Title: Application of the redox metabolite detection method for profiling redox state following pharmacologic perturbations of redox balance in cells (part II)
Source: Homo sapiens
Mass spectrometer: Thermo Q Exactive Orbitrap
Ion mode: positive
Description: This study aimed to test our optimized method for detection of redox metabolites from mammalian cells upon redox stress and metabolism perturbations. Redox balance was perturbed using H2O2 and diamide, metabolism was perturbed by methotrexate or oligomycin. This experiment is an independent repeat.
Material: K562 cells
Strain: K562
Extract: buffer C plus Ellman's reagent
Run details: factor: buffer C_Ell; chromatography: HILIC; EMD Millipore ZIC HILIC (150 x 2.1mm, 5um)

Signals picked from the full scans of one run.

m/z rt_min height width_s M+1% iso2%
689.214 5.37 1.6e5 36 - -
554.335 5.37 1.4e5 9 - -
120.044 5.37 1.4e5 17 - -
517.421 5.37 1.4e5 13 - -
763.595 5.37 1.3e5 73 - -
231.074 5.37 1.3e5 15 - -
177.113 5.37 1.3e5 80 - -
477.152 5.37 1.2e5 36 - -
293.020 5.37 1.1e5 17 - -
159.117 5.37 1.1e5 134 - -
815.634 5.37 1.1e5 11 - -
816.643 5.37 1.0e5 36 - -
198.128 5.37 1.0e5 47 - -
140.070 5.37 9.5e4 21 - -
236.124 5.37 9.4e4 13 - -
260.124 5.37 9.4e4 15 - -
514.312 5.37 9.3e4 9 - -
100.076 5.37 8.8e4 30 - -
304.248 5.37 8.5e4 9 - -
183.113 5.37 8.0e4 13 - -
117.091 5.37 6.8e4 9 - -
147.092 5.37 6.8e4 15 - -
215.066 5.37 6.4e4 9 - -
123.117 5.37 6.1e4 13 - -
122.071 5.37 5.7e4 11 - -
352.321 5.37 5.6e4 9 - -
132.108 5.40 6.5e5 13 - -
132.095 5.40 3.0e5 19 - -
210.196 5.40 2.0e5 103 - -
227.175 5.40 1.1e5 134 - -
399.250 5.40 1.1e5 36 - -
172.169 5.40 1.0e5 32 - -
203.183 5.40 8.9e4 38 - -
772.969 5.40 7.9e4 17 - -
158.165 5.40 7.2e4 13 - -
121.072 5.44 2.0e5 9 - -
320.134 5.44 1.1e5 21 - -
282.221 5.44 6.8e4 13 - -
204.106 5.47 9.8e4 17 - -
191.111 5.47 8.0e4 19 - -
169.133 5.47 6.4e4 9 - -
110.035 5.47 5.3e4 9 - -
228.098 5.51 5.0e5 36 - -
227.086 5.51 1.3e5 17 - -
205.104 5.51 7.8e4 9 - -
382.034 5.51 6.9e4 13 - -
101.060 5.51 5.1e4 15 - -
76.076 5.55 3.1e5 13 - -
204.110 5.55 2.3e5 13 - -
428.275 5.55 1.7e5 94 - -
436.342 5.55 1.1e5 21 - -
298.096 5.55 8.2e4 13 - -
112.087 5.55 8.0e4 19 - -
114.055 5.55 6.9e4 19 - -
205.121 5.58 2.9e5 11 - -
85.028 5.58 2.8e5 17 - -
285.200 5.58 1.5e5 47 - -
212.090 5.58 8.6e4 9 - -
460.269 5.58 7.1e4 13 - -
74.097 5.58 6.1e4 11 - -
229.101 5.58 5.7e4 9 - -
314.146 5.58 5.2e4 11 - -
202.119 5.62 4.1e5 19 - -
448.363 5.62 1.8e5 24 - -
266.088 5.62 1.7e5 21 - -
216.098 5.62 1.5e5 15 - -
358.233 5.62 1.4e5 49 - -
462.146 5.62 1.1e5 30 - -
710.198 5.62 8.8e4 21 - -
142.086 5.62 7.9e4 24 - -
174.128 5.62 7.2e4 19 - -
209.154 5.62 6.3e4 13 - -
383.217 5.62 5.9e4 13 - -
150.027 5.62 5.0e4 9 - -
145.049 5.65 5.4e5 17 - -
116.070 5.65 4.0e5 19 - -
132.096 5.65 3.8e5 6 - -
284.098 5.65 2.1e5 26 - -
177.058 5.65 1.4e5 21 - -
560.470 5.65 1.0e5 63 - -
482.405 5.65 8.2e4 21 - -
815.633 5.65 7.6e4 11 - -
532.439 5.65 7.0e4 15 - -
212.085 5.65 6.5e4 9 - -
538.163 5.65 6.3e4 26 - -
806.567 5.65 6.2e4 9 - -
119.089 5.69 6.3e5 6 - -
300.120 5.69 3.6e5 17 - -
160.097 5.69 3.0e5 15 - -
204.134 5.69 2.6e5 11 - -
332.145 5.69 1.4e5 49 - -
269.124 5.69 1.2e5 36 - -
234.185 5.69 1.1e5 24 - -
178.122 5.69 1.1e5 49 - -
610.183 5.69 9.8e4 92 - -
438.378 5.69 8.1e4 17 - -
400.244 5.69 6.0e4 9 - -
194.084 5.72 6.1e5 28 - -
112.050 5.72 5.6e5 13 - -
144.982 5.72 5.4e5 90 - -
